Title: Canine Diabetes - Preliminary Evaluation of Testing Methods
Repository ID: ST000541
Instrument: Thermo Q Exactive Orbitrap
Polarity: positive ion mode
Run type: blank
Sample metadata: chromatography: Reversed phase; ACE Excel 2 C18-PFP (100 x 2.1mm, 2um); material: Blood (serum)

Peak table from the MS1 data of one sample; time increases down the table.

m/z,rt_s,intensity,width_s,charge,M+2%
83.5168,462,2.2e5,2,-,-
393.2082,462,1.4e5,2,1,-
139.1114,462,1.2e5,2,-,-
292.1474,462,3.4e5,2,1,-
82.0219,463,5.5e5,1,-,-
95.0438,463,1.8e5,11,-,-
83.5168,463,1.6e5,1,-,-
243.1822,463,1.4e5,7,-,-
90.5066,463,1.4e5,1,-,-
90.5028,463,1.2e5,11,-,-
111.1166,464,4.0e5,2,1,-
90.5482,464,1.1e5,17,-,-
83.5168,464,2.2e5,1,-,-
77.9985,464,1.7e5,2,-,-
90.5067,465,1.5e5,2,-,-
82.0221,465,5.5e5,3,-,-
102.0059,466,2.4e5,17,-,-
83.5168,466,2.0e5,2,-,-
73.5316,466,1.1e5,2,-,-
253.1404,467,1.2e5,2,-,-
115.0752,467,3.9e5,4,-,-
232.1154,468,1.5e5,2,-,-
90.5066,468,1.8e5,2,-,-
77.9985,468,1.6e5,2,-,-
88.5090,468,9.6e4,11,-,-
82.0221,468,5.2e5,2,-,-
155.1539,468,2.8e5,4,1,-
88.0756,468,2.3e5,3,-,-
402.2325,469,9.2e4,2,1,-
91.5237,469,1.7e5,9,-,-
83.5169,469,2.1e5,3,-,-
88.0232,469,1.8e5,11,-,-
82.0221,470,5.4e5,2,-,-
91.5237,470,1.9e5,2,-,-
73.5316,470,1.2e5,2,-,-
83.5168,470,2.1e5,1,-,-
432.2795,471,4.1e5,2,1,5
95.0437,471,2.1e5,3,-,-
77.9985,471,1.6e5,2,-,-
437.2348,471,9.9e4,2,1,-
141.0438,471,2.1e5,2,-,-
73.5316,471,1.2e5,1,-,-
82.0221,471,5.5e5,2,-,-
267.1195,471,2.2e5,2,1,-
227.1273,471,1.0e5,2,-,-
209.0779,472,3.1e5,2,1,-
169.0856,472,2.6e5,2,1,-
204.1225,472,1.5e5,2,1,-
255.9432,472,1.0e5,52,-,-
232.1535,472,9.4e4,2,-,-
171.9925,472,6.1e5,239,-,-
168.5618,472,2.5e5,2,2,-
159.5563,472,1.7e5,1,-,-
77.9985,473,2.0e5,7,-,-
79.0178,473,5.4e5,14,-,-
88.0232,473,1.8e5,5,-,-
207.1077,473,1.2e5,2,2,-
197.0996,473,1.1e5,2,-,-
90.5067,473,1.8e5,9,-,-
74.0600,474,3.9e5,48,-,-
183.1011,474,1.1e5,9,-,-
95.0445,474,1.7e5,1,-,-
97.9913,474,5.3e5,298,-,-
82.0191,474,1.2e5,5,-,-
146.4992,474,9.6e4,27,-,-
220.1153,475,4.7e5,2,1,-
73.5316,475,1.3e5,5,-,-
88.0756,477,2.4e5,2,-,-
73.5316,477,1.2e5,2,-,-
79.0178,478,4.4e5,1,-,-
267.1195,478,2.1e5,2,1,-
337.0883,478,1.1e5,3,-,-
102.0606,478,2.5e5,35,-,-
476.3056,479,2.8e5,2,1,-
102.0068,479,2.7e5,26,-,-
73.5316,479,1.3e5,2,-,-
77.9985,479,1.8e5,1,-,-
88.0756,479,2.6e5,7,-,-
83.5168,480,2.1e5,3,-,-
136.1118,480,1.5e5,2,-,-
114.0733,480,1.1e5,77,-,-
79.0178,480,4.4e5,5,-,-
73.5316,480,1.3e5,1,-,-
155.1174,481,3.4e5,2,1,-
91.5237,481,1.7e5,16,-,-
227.1271,481,1.2e5,2,-,-
95.0444,481,1.7e5,1,-,-
73.5315,481,1.2e5,1,-,-
239.0883,482,1.2e5,2,-,-
197.0779,482,3.0e5,3,-,-
90.5065,482,2.0e5,1,-,-
201.0985,482,1.1e5,2,-,-
82.0221,483,6.2e5,13,-,-
109.0415,483,2.1e5,48,-,-
88.5090,483,1.0e5,10,-,-
164.5336,483,1.1e5,2,2,-
149.0230,483,4.6e5,3,1,-
83.5168,484,2.3e5,3,-,-
144.0203,484,2.1e5,2,-,-
167.0327,484,2.1e5,3,1,-
79.0178,484,4.1e5,1,-,-
77.9985,484,1.6e5,5,-,-
82.0191,484,1.1e5,8,-,-
253.1402,484,1.1e5,2,-,-
271.1145,485,1.2e5,2,-,-
269.1352,485,1.6e5,3,-,-
75.0294,485,1.0e5,1,-,-
91.5044,486,1.0e5,6,-,-
253.1040,486,9.8e4,2,-,-
79.0178,486,4.4e5,2,-,-
176.1258,486,2.3e5,2,-,-
170.5612,486,1.9e5,2,2,-
520.3317,486,1.8e5,2,1,-
75.0298,486,1.7e5,1,-,-
109.1012,486,1.3e5,6,-,-
191.0746,486,1.1e5,2,2,-
145.0850,486,1.0e5,2,-,-
174.1101,486,4.1e5,2,-,-
243.1202,486,6.4e5,2,1,-
171.0882,486,2.7e5,2,-,-
329.1561,486,2.4e5,3,1,-
127.1115,487,1.5e5,7,-,-
281.1351,487,1.3e5,2,-,-
102.1412,487,1.0e5,3,-,-
330.2025,487,9.5e4,2,-,-
102.0051,488,2.5e5,4,-,-
88.0756,488,2.3e5,4,-,-
83.5168,488,2.1e5,4,-,-
112.5196,488,9.4e4,47,-,-
82.0221,488,6.1e5,5,-,-
90.0085,488,9.8e4,17,-,-
77.9985,489,1.6e5,4,-,-
166.0859,489,5.3e5,2,1,-
169.0855,489,4.1e5,3,1,-
73.5316,489,1.4e5,4,-,-
191.0675,489,1.4e5,2,-,-
283.1145,489,9.5e4,5,-,-
95.0438,490,2.2e5,2,-,-
88.0756,491,2.4e5,2,-,-
296.1313,491,3.0e5,2,1,-
73.5316,491,1.1e5,1,-,-
102.0622,491,2.1e5,4,-,-
267.1195,491,2.1e5,2,1,-
82.0221,492,6.2e5,2,-,-
83.5168,492,2.0e5,2,-,-
564.3580,492,1.3e5,2,-,-
427.1855,492,1.0e5,2,1,-
88.0756,492,2.4e5,4,-,-
90.5497,493,9.5e4,8,-,-
211.0936,493,3.2e5,2,1,-
329.1560,493,1.1e5,2,-,-
79.0178,493,4.1e5,3,-,-
90.5067,493,2.1e5,9,-,-
210.1098,493,1.1e5,2,-,-
188.1276,494,3.5e5,2,1,-
170.1172,494,3.3e5,2,1,-
83.5168,494,2.2e5,2,-,-
269.1352,494,2.0e5,2,1,-
77.9985,494,1.7e5,3,-,-
91.5237,494,1.6e5,21,-,-
73.5316,494,1.3e5,2,-,-
152.9468,494,9.8e4,51,-,-
88.5089,494,9.8e4,2,-,-
83.5168,495,2.4e5,2,-,-
102.0620,495,2.5e5,3,-,-
95.0437,495,2.4e5,7,-,-
82.0191,495,1.3e5,2,-,-
79.0178,496,3.8e5,2,-,-
168.0651,496,1.1e5,2,-,-
295.1144,496,1.1e5,2,-,-
146.4992,496,9.1e4,23,-,-
265.1039,496,1.6e5,2,-,-
202.1439,496,1.4e5,2,-,-
88.5089,497,1.2e5,3,-,-
77.9985,497,1.5e5,1,-,-
163.0454,497,1.0e5,98,-,-
79.0178,498,4.0e5,3,-,-
83.5168,498,2.4e5,6,-,-
77.9985,498,1.5e5,1,-,-
73.5316,498,1.3e5,2,-,-
88.0756,498,2.5e5,5,-,-
77.9985,499,1.5e5,2,-,-
73.5316,499,1.3e5,2,-,-
82.0191,499,1.1e5,2,-,-
192.1013,499,2.9e5,2,1,-
82.0190,499,9.5e4,1,-,-
95.0437,499,2.2e5,1,-,-
271.1144,500,3.6e5,2,1,-
231.1222,500,1.2e5,2,-,-
95.0437,500,2.5e5,2,-,-
82.0221,500,6.1e5,8,-,-
137.1321,500,1.9e5,5,1,-
88.5089,500,9.7e4,2,-,-
73.5316,501,1.5e5,4,-,-
88.0756,501,2.4e5,2,-,-
90.5067,501,2.1e5,16,-,-
88.0233,501,1.3e5,27,-,-
147.0305,501,1.8e5,230,-,-
102.0067,501,2.8e5,21,-,-
269.1353,501,1.0e5,4,-,-
